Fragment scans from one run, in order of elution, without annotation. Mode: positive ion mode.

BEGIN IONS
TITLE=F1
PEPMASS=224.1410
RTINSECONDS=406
165.0549 100
93.0707 39
121.0654 36
101.9498 9
166.0587 9
119.0503 5
60.0815 5
79.0559 5
END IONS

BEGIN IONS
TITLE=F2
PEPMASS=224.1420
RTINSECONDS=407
165.0558 100
93.0708 34
121.0659 27
166.0567 10
101.9506 9
79.0549 7
119.0503 6
100.1133 4
END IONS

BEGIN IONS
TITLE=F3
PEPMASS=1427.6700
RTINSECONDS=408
825.4543 100
625.1572 85
826.4570 56
626.1641 22
827.4556 19
END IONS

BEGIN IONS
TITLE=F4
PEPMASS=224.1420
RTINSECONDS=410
165.0558 100
121.0655 29
93.0713 28
166.0585 10
101.9495 7
100.1143 6
58.0649 6
182.9640 5
79.0545 4
END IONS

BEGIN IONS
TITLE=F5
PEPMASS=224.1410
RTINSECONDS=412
165.0555 100
121.0648 30
93.0700 28
166.0587 12
101.9512 9
79.0546 7
100.1105 5
119.0506 4
END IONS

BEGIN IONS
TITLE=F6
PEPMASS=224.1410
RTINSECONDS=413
165.0550 100
93.0704 32
121.0664 30
166.0585 14
101.9496 11
119.0506 6
79.0531 5
122.0697 4
END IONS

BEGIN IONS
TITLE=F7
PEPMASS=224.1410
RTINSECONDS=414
165.0554 100
121.0657 31
93.0703 30
166.0595 12
101.9501 11
58.0653 5
79.0546 5
END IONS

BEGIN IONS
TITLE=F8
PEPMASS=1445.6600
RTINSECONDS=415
507.3847 100
489.3736 97
339.0912 36
508.3857 31
649.4167 25
490.3705 24
419.3304 22
489.3941 19
537.3972 19
437.3582 18
163.0610 16
97.0305 16
845.4629 15
686.4573 15
683.4069 14
408.3329 14
309.0817 13
684.4110 12
843.4645 12
1247.5664 12
339.1058 11
310.0866 11
844.4140 11
407.3401 11
407.0573 10
340.1054 9
201.1251 9
265.0929 9
509.3935 9
519.3723 9
138.1402 8
1248.9989 8
507.3553 8
667.4352 8
321.0789 8
295.1001 8
END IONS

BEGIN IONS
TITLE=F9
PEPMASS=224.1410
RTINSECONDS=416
165.0553 100
93.0704 34
121.0658 32
166.0575 13
101.9501 13
79.0543 7
119.0509 5
58.0660 4
END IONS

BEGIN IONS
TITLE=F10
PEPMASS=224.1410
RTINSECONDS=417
165.0554 100
93.0700 39
121.0659 19
207.0314 18
101.9509 13
166.0589 13
119.0495 5
60.0809 5
79.0547 5
END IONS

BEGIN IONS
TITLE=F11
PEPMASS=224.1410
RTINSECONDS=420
165.0559 100
93.0711 39
121.0655 31
79.0552 12
101.9500 11
166.0592 9
119.0502 5
58.0667 5
94.0753 5
182.9629 5
END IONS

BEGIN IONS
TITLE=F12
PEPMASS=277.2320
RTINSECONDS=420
135.1179 100
121.1020 69
149.1334 61
107.0855 46
195.9298 46
93.0707 45
197.9281 21
133.1019 21
79.0550 20
95.0860 17
147.1167 14
109.1028 14
163.1481 11
235.1690 11
119.0868 11
136.1202 10
91.0562 10
81.0717 9
97.1018 9
67.0543 9
259.2075 8
177.9227 8
221.1567 8
150.1349 8
185.1335 7
105.0719 7
195.1396 7
207.1355 7
159.1165 6
145.1032 6
161.1349 6
156.8918 6
154.9052 6
213.1662 6
173.1362 5
201.0469 5
END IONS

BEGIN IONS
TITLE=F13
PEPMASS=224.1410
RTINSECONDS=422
165.0556 100
93.0703 32
121.0660 21
166.0582 9
101.9509 8
79.0549 8
182.9584 4
100.1135 4
60.0812 4
119.0513 4
END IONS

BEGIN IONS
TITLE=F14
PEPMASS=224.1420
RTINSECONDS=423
165.0555 100
93.0703 28
121.0656 23
166.0581 10
101.9515 9
79.0552 9
100.1136 5
58.0667 5
END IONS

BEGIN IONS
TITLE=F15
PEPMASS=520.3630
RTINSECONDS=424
184.0743 100
104.1081 61
502.3295 28
503.3335 7
185.0765 6
END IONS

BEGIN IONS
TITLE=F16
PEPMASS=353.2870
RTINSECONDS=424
261.2224 100
262.2240 22
243.2121 20
109.1016 17
173.1340 16
335.2597 16
135.1177 15
123.1165 14
95.0867 12
81.0711 12
149.1329 11
121.1015 11
163.1492 10
147.1190 9
131.0864 8
161.1340 7
133.1026 7
145.1041 7
187.1483 7
279.2331 6
296.2970 6
107.0863 5
233.2281 5
93.0680 5
119.0874 5
159.1188 4
177.1642 4
END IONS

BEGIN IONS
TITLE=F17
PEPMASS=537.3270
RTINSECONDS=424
104.1068 100
455.0609 38
502.3259 38
184.0735 27
464.0287 23
337.2797 18
171.1122 18
457.0490 17
302.1611 15
203.0486 14
454.3036 13
95.0738 13
END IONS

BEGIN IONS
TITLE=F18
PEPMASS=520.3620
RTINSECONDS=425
184.0743 100
104.1080 61
502.3292 27
503.3336 8
185.0770 6
END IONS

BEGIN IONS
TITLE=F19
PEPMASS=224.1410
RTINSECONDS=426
165.0552 100
93.0701 26
121.0667 23
166.0591 9
79.0541 8
101.9506 5
60.0809 5
119.0503 4
END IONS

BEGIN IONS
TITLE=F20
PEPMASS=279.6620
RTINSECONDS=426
197.9269 100
184.0751 28
201.0450 23
149.0340 17
112.9926 16
81.0695 15
104.1090 12
263.2379 12
86.0957 12
199.9263 12
205.1943 11
179.9172 11
240.1019 10
156.8984 9
99.0459 9
135.1193 9
245.2290 8
97.1002 8
185.0824 7
153.9081 7
271.1400 7
200.9162 7
202.0469 7
99.0798 7
247.2448 7
145.1028 6
111.0821 6
192.9552 6
83.0838 6
END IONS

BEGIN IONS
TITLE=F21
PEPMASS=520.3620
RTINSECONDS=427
184.0739 100
104.1076 61
502.3294 28
185.0774 8
503.3316 8
END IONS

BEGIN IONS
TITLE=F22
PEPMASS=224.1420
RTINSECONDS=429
165.0556 100
121.0651 30
93.0709 28
166.0577 12
79.0549 9
101.9515 6
119.0496 5
100.1125 4
END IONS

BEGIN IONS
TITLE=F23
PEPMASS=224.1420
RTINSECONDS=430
165.0554 100
93.0708 46
121.0661 30
166.0581 18
101.9504 10
79.0554 8
60.0804 6
END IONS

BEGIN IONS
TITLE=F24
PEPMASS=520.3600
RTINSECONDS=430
184.0735 100
104.1077 50
502.3249 20
337.2749 10
503.3287 9
185.0792 6
105.1098 4
END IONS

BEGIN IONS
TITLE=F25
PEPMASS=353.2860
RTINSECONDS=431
261.2216 100
262.2257 25
243.2120 18
135.1174 15
173.1325 13
95.0868 13
149.1331 12
109.1021 11
121.1018 11
123.1171 10
163.1488 10
81.0703 9
335.2570 8
145.1020 7
159.1170 7
93.0705 6
107.0862 6
187.1493 6
233.2278 6
147.1168 5
279.2301 5
161.1334 5
137.1336 4
244.2163 4
131.0864 4
177.1641 4
END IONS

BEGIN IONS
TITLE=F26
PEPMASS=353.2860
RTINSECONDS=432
261.2224 100
262.2258 22
243.2109 21
135.1178 14
149.1337 10
121.1021 10
123.1177 10
109.1023 10
163.1496 10
173.1336 10
95.0863 10
81.0707 9
335.2579 8
187.1493 8
159.1180 7
161.1332 6
147.1174 6
107.0862 5
131.0872 5
137.1337 5
133.1019 5
145.1023 4
244.2146 4
279.2313 4
93.0704 4
END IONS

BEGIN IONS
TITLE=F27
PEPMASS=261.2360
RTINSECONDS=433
243.2101 100
149.1327 73
135.1175 71
121.1012 64
107.0854 45
136.9307 44
163.1499 40
147.1187 28
93.0702 28
161.1339 26
244.2132 25
95.0856 23
133.1025 21
81.0712 21
159.1169 20
131.0864 17
173.1322 17
187.1473 15
109.1026 14
119.0861 14
177.1626 14
123.1155 12
136.1194 11
175.1463 11
145.1025 10
140.9237 9
219.1719 8
164.1534 7
91.0558 7
79.0584 7
83.0864 6
174.1366 6
215.1832 6
67.0549 6
79.0520 6
179.1387 5
END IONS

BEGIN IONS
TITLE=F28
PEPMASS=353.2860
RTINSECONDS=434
261.2217 100
262.2250 22
243.2097 21
149.1329 15
123.1173 11
95.0855 10
107.0875 10
135.1188 10
335.2589 10
173.1329 10
121.1023 9
81.0711 8
161.1323 8
159.1183 7
147.1196 7
163.1502 7
109.1017 7
315.1995 7
187.1492 7
145.1018 6
133.1013 6
177.1640 4
233.2287 4
175.1481 4
END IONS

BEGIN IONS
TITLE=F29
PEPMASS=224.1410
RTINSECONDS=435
165.0562 100
93.0705 36
121.0664 26
101.9516 9
166.0584 7
119.0521 7
79.0529 7
100.1122 4
END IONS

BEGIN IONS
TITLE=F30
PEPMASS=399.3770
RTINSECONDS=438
296.2951 100
297.2988 22
283.2641 17
END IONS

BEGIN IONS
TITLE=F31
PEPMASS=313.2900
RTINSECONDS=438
234.9104 100
136.9337 79
187.1119 36
95.0877 11
216.8970 11
83.0872 9
268.2607 9
81.0712 9
91.0529 7
71.0869 7
131.1052 7
235.1319 7
133.0986 7
227.1335 6
216.9072 6
271.1595 5
149.0227 5
234.9454 5
85.1003 5
217.1180 5
154.9372 5
295.2290 5
257.2474 4
153.0166 4
57.0733 4
144.0791 4
168.0018 4
227.1451 4
185.9495 4
147.1183 4
END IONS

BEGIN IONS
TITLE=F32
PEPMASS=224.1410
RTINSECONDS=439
165.0557 100
93.0706 35
121.0655 28
79.0551 11
166.0600 11
101.9507 8
100.1127 5
END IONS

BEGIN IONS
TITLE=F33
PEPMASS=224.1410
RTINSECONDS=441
165.0553 100
93.0701 35
121.0657 26
166.0594 13
101.9510 10
79.0541 6
100.1160 6
END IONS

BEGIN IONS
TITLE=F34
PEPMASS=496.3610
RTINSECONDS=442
184.0741 100
104.1076 61
478.3310 25
479.3319 11
185.0760 6
END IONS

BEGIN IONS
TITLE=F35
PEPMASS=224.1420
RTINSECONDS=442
165.0552 100
93.0708 36
121.0655 28
166.0587 11
101.9504 8
79.0553 7
100.1121 6
119.0492 6
END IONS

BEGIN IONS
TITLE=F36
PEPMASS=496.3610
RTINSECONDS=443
184.0741 100
104.1078 60
478.3286 27
479.3329 9
185.0773 6
105.1107 4
END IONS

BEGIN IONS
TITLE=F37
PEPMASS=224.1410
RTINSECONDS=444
165.0555 100
93.0701 39
121.0658 27
166.0612 11
79.0541 8
101.9495 7
119.0503 6
100.1124 5
END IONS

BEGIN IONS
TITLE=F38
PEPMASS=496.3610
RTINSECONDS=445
184.0740 100
104.1079 61
478.3288 28
479.3332 8
185.0773 6
END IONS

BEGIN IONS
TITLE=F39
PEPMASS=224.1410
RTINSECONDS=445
165.0561 100
121.0650 30
93.0709 28
166.0588 9
101.9507 8
79.0566 6
60.0808 5
END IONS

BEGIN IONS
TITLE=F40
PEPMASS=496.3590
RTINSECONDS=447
184.0739 100
104.1079 59
478.3279 27
479.3290 8
185.0771 6
105.1112 5
END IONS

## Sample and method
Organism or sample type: Camellia sinensis
This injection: material: green tea
Study: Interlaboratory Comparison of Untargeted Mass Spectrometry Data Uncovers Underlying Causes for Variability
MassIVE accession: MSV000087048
